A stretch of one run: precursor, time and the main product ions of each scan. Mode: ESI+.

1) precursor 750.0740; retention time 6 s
m/z|Intensität
129.052|10000
135.005|861
254.087|973
318.947|909
436.927|861
540.015|1547
557.470|877
596.064|1069
598.790|829
602.038|1467
603.470|893
618.063|957
635.925|941
644.010|989

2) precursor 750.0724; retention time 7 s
m/z|Intensität
107.969|891
129.053|10000
130.055|1328
410.839|934
494.275|1051
512.780|803
546.879|992
560.817|759
566.217|745
622.046|817
635.735|832
640.093|861
644.010|2759
705.972|891

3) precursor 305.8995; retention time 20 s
m/z|Intensität
95.084|1716
171.868|2311
172.863|4280
180.897|2563
190.874|10000
199.973|1716
200.870|2517
201.866|2311
201.891|2449
208.883|5513
226.895|3479
228.872|1625
253.898|1853
265.900|1625

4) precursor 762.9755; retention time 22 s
m/z|Intensität
502.010|3501
519.996|1775
602.021|6089
643.581|1655
655.951|2183
659.626|1847
677.961|7339
678.973|2542
686.658|1750
693.976|1967
695.975|10000
696.974|2805
721.950|5205
739.961|9497

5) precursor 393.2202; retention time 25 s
m/z|Intensität
219.104|1890
285.115|1866
306.874|2419
307.137|4124
309.151|6406
311.164|10000
312.168|2142
325.144|2419
327.161|5229
329.174|5532
347.185|4746
354.829|2166
356.354|1936
365.196|1981

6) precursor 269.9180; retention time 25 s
m/z|Intensität
87.046|1614
160.980|1698
182.882|1656
210.883|1975
218.888|2251
228.889|3354
229.893|3015
238.889|1763
241.911|1741
245.050|2527
246.906|7666
247.907|1741
264.916|10000
265.911|1720

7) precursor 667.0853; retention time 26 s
m/z|Intensität
158.085|317
268.998|288
289.945|333
393.961|362
413.974|300
415.974|325
505.168|284
507.651|317
540.006|1029
540.657|276
540.997|325
622.028|10000
623.033|1527
624.032|687

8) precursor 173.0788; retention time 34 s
m/z|Intensität
78.949|1471
80.944|2032
87.044|2406
90.903|10000
92.900|2754
98.954|1631
112.972|1417
114.952|1631
116.932|1631
131.931|2166
138.951|1444
139.954|2032
156.966|1898
157.094|1444

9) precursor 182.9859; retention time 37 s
m/z|Intensität
80.946|734
89.943|819
94.962|915
97.969|10000
98.936|713
98.954|702
100.932|1362
100.972|819
112.973|1170
113.963|3787
116.970|1117
122.970|776
130.984|1437
131.975|702

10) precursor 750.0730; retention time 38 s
m/z|Intensität
129.053|10000
130.063|1069
254.094|1174
482.893|1279
569.827|1488
582.027|1027
583.702|1216
584.000|1488
644.015|1824
646.639|1069
673.991|1132
692.104|1132
717.635|1132
729.925|1719

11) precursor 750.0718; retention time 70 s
m/z|Intensität
129.052|10000
131.060|1230
470.892|1055
504.587|1328
587.513|996
589.877|1094
596.637|1016
602.015|1328
622.931|1504
644.015|2480
690.912|1270
696.698|1094
727.935|1465
729.939|1055

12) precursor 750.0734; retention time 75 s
m/z|Intensität
129.052|10000
130.059|1052
411.988|1069
538.800|1035
550.982|1000
583.760|914
584.923|983
615.766|966
644.011|1569
687.936|1017
705.992|966
709.924|914
723.997|1086
729.918|1155

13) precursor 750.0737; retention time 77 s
m/z|Intensität
128.071|964
129.053|10000
130.056|868
172.094|916
297.110|1093
385.886|997
477.199|981
520.725|852
598.878|948
608.790|900
622.083|900
700.798|868
705.979|1045
729.953|1110

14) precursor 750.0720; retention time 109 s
m/z|Intensität
126.045|786
129.053|10000
130.054|894
292.920|832
376.986|1032
461.764|832
558.794|724
590.886|817
608.878|724
622.018|1603
637.118|770
646.673|770
690.942|878
706.213|817

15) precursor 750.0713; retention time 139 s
m/z|Intensität
98.978|897
114.097|1126
129.052|10000
130.059|2137
454.788|974
479.969|1050
489.771|974
582.019|878
617.681|935
622.026|1088
644.015|1298
644.057|1030
706.990|992
711.925|1393

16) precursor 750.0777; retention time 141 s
m/z|Intensität
128.857|777
129.053|10000
518.988|777
521.437|805
533.905|918
537.098|946
539.999|1595
565.194|819
599.656|777
602.025|1299
635.668|805
644.006|961
648.722|819
711.920|890

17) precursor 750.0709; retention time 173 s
m/z|Intensität
128.084|1011
129.053|10000
130.061|956
158.085|1137
172.100|1678
189.018|1246
439.007|975
492.596|939
527.566|1246
574.906|939
625.329|939
626.871|1011
644.016|1534
729.927|1282

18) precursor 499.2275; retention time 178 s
m/z|Intensität
172.097|10000
173.076|1061
173.102|1420
186.115|2720
194.078|1719
254.103|5723
255.076|882
256.122|1316
268.117|3843
269.128|1091
327.856|1046
341.837|1016
361.850|1091
480.209|1076

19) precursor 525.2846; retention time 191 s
m/z|Intensität
172.099|1818
177.106|1118
186.117|3484
200.132|1080
242.112|1080
268.113|1383
273.085|1421
330.305|1080
389.216|1174
395.240|1099
400.030|1118
405.036|1250
439.340|1212
525.286|10000

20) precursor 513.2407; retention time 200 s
m/z|Intensität
87.045|2576
101.063|1226
161.084|1279
172.096|7832
186.113|10000
187.120|1155
194.082|1687
200.131|1243
268.114|8135
296.897|1172
431.189|1279
437.055|1261
472.762|1136
474.129|1243

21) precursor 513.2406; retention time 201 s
m/z|Intensität
86.061|986
88.046|1028
101.058|3403
160.930|889
171.113|931
172.097|6724
186.112|10000
187.119|1528
221.079|931
268.116|6626
280.971|1069
302.191|875
353.091|875
372.920|889

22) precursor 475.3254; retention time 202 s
m/z|Intensität
87.046|1022
168.144|767
172.097|1642
186.112|1168
186.982|815
272.148|1849
273.152|1107
286.168|1642
296.911|803
338.869|791
371.244|767
396.696|1046
473.371|803
475.322|10000

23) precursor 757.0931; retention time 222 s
m/z|Intensität
136.071|1046
227.016|747
339.192|667
404.176|632
434.461|724
477.251|678
477.994|678
507.955|678
536.909|713
612.981|701
629.228|713
632.919|655
644.007|10000
645.014|1368

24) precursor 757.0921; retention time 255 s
m/z|Intensität
136.072|1957
153.098|810
156.962|810
172.103|1012
186.113|837
189.987|769
490.084|850
522.218|769
563.937|945
570.961|782
577.144|931
593.759|756
644.009|10000
645.013|1687

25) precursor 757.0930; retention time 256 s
m/z|Intensität
136.074|2537
288.942|1037
355.400|909
408.934|1148
434.954|1021
506.961|1037
602.029|957
622.047|1165
644.007|10000
645.011|2041
726.384|1021
730.946|1165
750.986|1180
755.411|1196

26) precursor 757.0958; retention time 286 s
m/z|Intensität
86.061|1212
136.072|2900
136.936|1160
147.086|1194
303.906|1177
353.006|1177
409.007|1109
424.892|1058
557.854|1296
644.007|10000
644.698|1177
645.007|1279
647.831|1024
675.384|1160

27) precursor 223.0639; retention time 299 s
m/z|Intensität
101.948|1261
151.023|1121
169.041|1401
180.979|1121
191.001|10000
192.004|1516
193.002|1975
194.995|1236
196.980|1121
207.033|9463
208.034|1350
209.012|7974
210.013|2382
211.012|1159

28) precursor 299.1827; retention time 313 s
m/z|Intensität
101.949|818
123.093|909
140.026|788
164.947|1152
167.104|848
168.116|894
170.051|1046
180.082|833
180.883|939
201.954|788
202.938|909
205.974|985
252.052|894
299.183|10000

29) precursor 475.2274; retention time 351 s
m/z|Intensität
132.988|886
147.120|1298
148.081|870
164.926|916
210.882|1038
214.944|1023
247.118|1436
249.110|10000
250.117|1694
253.193|1053
255.101|947
277.989|947
333.873|1099
383.214|901

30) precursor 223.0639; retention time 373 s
m/z|Intensität
73.047|1366
101.949|1664
136.090|1331
164.988|1191
180.092|1331
181.081|1366
191.001|4729
192.004|2976
192.996|1997
195.002|1208
207.032|6865
209.011|10000
210.012|2749
214.982|1804

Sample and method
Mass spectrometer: maXis
Study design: Bacillus subtilis and Bacillus pumilus were inoculated with maize seed coat in soil and agar, and the rhizosphere was extracted with 80% methanol. The design compares inoculated samples with an LB-only control and soil-and-agar background.
Sample: run type: blank; method: C18 column, positive mode, maXis
Dataset: 2015 10 05 BacilliInteractions
Keywords: Bacillus Interaction Rhizosphere, Maize
